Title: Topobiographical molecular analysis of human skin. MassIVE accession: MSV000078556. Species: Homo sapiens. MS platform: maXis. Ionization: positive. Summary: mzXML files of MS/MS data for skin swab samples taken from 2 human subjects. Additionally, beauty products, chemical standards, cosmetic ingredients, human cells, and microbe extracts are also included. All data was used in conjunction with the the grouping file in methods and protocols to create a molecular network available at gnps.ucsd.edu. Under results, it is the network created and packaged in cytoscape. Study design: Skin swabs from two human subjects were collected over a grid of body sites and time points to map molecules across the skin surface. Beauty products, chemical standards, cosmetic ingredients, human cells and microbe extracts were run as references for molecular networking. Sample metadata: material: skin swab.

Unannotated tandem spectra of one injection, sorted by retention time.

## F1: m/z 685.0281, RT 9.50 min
685.018=100
173.154=64
117.092=41
327.768=38
233.178=33
298.747=30
231.197=23
681.496=22
115.110=21
289.229=21

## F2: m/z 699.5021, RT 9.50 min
696.511=100
696.011=67
697.014=41
699.494=24
697.513=19
173.154=7
243.175=5
688.003=4
687.494=4
115.113=3

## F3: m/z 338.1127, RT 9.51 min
338.110=100
151.096=27
200.858=26

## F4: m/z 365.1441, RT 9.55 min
243.101=100
244.109=95
107.965=68
129.994=68
184.884=68
226.957=65
363.244=59
158.957=57
220.171=57
362.146=57

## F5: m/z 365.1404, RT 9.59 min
365.137=100
107.969=2
363.200=2
151.098=2
129.990=1
261.113=1
282.964=1
158.969=1
226.952=1
243.102=1

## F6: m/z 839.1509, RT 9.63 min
839.139=100
173.151=30
115.108=23
836.261=16
231.201=14
175.132=14
830.613=13
836.954=11
836.672=9
159.140=9

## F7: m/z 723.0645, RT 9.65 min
173.155=100
721.318=41
714.028=38
115.112=37
601.430=37
392.259=35
716.838=35
214.157=34
717.477=33
721.539=33

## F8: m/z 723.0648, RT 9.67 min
115.112=100
173.155=94
721.329=84
233.177=81
721.560=76
117.091=63
720.504=60
269.724=56
714.028=53
720.906=53

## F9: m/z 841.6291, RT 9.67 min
838.638=100
839.139=88
841.621=53
839.643=51
301.212=14
231.194=11
840.041=11
232.203=11
554.400=10
298.743=9

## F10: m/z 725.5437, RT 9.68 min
722.551=100
723.055=64
725.533=62
723.558=41
173.154=7
714.041=6
115.112=6
714.542=5
231.197=4
233.172=3

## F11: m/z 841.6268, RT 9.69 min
839.136=100
838.638=98
839.637=89
173.153=26
231.199=16
118.096=14
115.112=13
175.139=11
371.238=11
621.423=10

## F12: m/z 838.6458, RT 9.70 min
838.635=100
173.155=25
117.091=20
231.196=13
115.112=9
174.158=9
830.115=9
289.240=7
365.143=7
233.173=6

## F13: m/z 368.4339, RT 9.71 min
366.141=100
141.117=19
132.990=16
184.886=16
283.148=16
366.298=16
268.272=15
365.134=13

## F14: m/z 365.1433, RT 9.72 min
243.099=100
107.968=49
141.164=40
245.104=36

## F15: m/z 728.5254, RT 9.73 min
725.532=100
725.028=72
726.032=57
726.536=28
115.113=5
173.155=5
718.038=4
724.550=4
337.106=3
724.945=3

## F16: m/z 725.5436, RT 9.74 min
723.055=100
722.553=95
725.535=65
723.558=53
173.153=21
115.112=14
117.091=12
714.033=9
714.543=7
175.133=7

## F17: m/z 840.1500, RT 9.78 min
838.631=100
840.139=34
173.153=25
117.092=14
233.173=11
115.113=10
837.593=8
289.247=8
284.810=7
836.954=7

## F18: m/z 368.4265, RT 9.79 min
368.426=100
366.139=37
214.969=13
184.886=10
107.965=10
356.081=7
195.132=7
147.116=7
324.327=6

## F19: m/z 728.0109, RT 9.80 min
725.530=100
725.028=97
726.034=49
728.008=43
173.155=10
717.017=8
231.194=8
115.112=7
445.317=6
725.673=6

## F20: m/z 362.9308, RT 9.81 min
163.077=100
226.954=36
158.966=29
105.035=27
164.079=26
107.967=20
162.906=19
159.966=14
211.032=14
228.951=14

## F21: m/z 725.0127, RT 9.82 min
722.552=100
723.055=85
115.112=14
117.092=14
173.156=12
231.199=7
233.175=7
269.721=7
715.047=7
289.237=5

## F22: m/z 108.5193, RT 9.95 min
98.513=100
99.513=27
89.507=20
97.514=17
90.507=13
108.517=9
99.015=7
88.512=6
90.006=5
105.521=4
